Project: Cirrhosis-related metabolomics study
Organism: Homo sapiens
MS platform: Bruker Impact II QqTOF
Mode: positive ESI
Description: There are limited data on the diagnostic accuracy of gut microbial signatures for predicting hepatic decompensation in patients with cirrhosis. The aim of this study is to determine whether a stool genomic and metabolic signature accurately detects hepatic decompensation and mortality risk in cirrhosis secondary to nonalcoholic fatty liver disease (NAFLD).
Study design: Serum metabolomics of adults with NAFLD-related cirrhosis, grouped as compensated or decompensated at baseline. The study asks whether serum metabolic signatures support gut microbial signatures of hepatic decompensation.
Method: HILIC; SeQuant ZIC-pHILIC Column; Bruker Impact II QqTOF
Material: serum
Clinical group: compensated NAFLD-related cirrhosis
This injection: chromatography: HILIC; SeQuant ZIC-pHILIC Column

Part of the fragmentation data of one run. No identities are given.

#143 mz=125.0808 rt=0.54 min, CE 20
125.076=999

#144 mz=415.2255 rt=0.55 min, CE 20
119.090=999

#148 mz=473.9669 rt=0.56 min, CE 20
464.967=600,473.964=999

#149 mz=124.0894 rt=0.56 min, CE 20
84.047=999

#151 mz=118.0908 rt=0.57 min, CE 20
70.068=305,72.084=999

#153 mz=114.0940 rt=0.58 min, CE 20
70.068=999

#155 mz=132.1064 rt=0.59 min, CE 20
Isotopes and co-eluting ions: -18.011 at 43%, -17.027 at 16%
86.100=999

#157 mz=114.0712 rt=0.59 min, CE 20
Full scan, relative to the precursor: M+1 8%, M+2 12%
70.068=782,114.070=999

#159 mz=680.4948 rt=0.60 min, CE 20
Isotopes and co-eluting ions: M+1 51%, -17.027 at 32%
607.399=318,608.409=96,663.465=999,664.466=524,665.466=97

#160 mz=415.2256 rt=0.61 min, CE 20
119.089=999

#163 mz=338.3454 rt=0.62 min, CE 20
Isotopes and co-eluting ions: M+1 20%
90.057=999

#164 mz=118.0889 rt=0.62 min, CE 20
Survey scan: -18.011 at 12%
72.084=999

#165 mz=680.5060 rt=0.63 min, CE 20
607.398=200,663.465=999,664.465=438,665.471=99

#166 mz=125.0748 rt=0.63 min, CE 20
84.048=999,125.075=933

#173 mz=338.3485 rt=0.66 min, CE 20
338.345=999

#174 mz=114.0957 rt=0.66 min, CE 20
70.068=999

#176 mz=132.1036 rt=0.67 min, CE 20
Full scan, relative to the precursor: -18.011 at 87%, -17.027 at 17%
86.099=999

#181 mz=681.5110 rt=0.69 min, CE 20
607.399=157,608.402=155,663.461=999,664.467=603,665.479=104

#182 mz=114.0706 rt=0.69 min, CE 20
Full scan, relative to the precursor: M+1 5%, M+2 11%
70.067=723,114.070=999

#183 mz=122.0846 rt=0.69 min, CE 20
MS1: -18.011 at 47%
122.101=999

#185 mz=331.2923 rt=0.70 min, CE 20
91.057=999,149.029=256

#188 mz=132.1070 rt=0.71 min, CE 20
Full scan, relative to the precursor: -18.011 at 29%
86.100=999

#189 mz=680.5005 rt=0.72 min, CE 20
607.405=228,608.402=99,663.464=999,664.465=433,665.471=86

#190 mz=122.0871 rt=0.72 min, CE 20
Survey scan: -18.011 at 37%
122.100=999

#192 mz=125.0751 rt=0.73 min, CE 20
125.075=999

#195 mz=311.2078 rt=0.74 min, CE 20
91.058=999,149.029=567,311.207=491

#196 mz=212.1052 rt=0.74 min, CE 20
212.101=999

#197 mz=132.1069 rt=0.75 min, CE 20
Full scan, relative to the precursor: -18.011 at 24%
86.100=999

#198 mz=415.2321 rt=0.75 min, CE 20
119.090=999

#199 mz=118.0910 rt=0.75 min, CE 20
72.084=999

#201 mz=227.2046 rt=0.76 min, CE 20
81.073=903,95.089=999

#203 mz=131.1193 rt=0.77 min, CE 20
86.100=999

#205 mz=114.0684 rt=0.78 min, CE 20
70.068=999,114.070=825

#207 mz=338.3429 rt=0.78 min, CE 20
338.349=999

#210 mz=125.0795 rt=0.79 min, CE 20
84.047=999

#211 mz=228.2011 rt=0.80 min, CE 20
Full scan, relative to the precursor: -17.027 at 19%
67.057=504,81.073=929,95.088=999,109.105=725

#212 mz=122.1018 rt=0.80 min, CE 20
122.101=999

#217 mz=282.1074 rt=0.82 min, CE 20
282.107=999

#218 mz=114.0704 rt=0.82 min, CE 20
70.068=916,114.070=999

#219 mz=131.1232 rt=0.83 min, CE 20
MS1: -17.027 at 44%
86.100=999,131.123=381
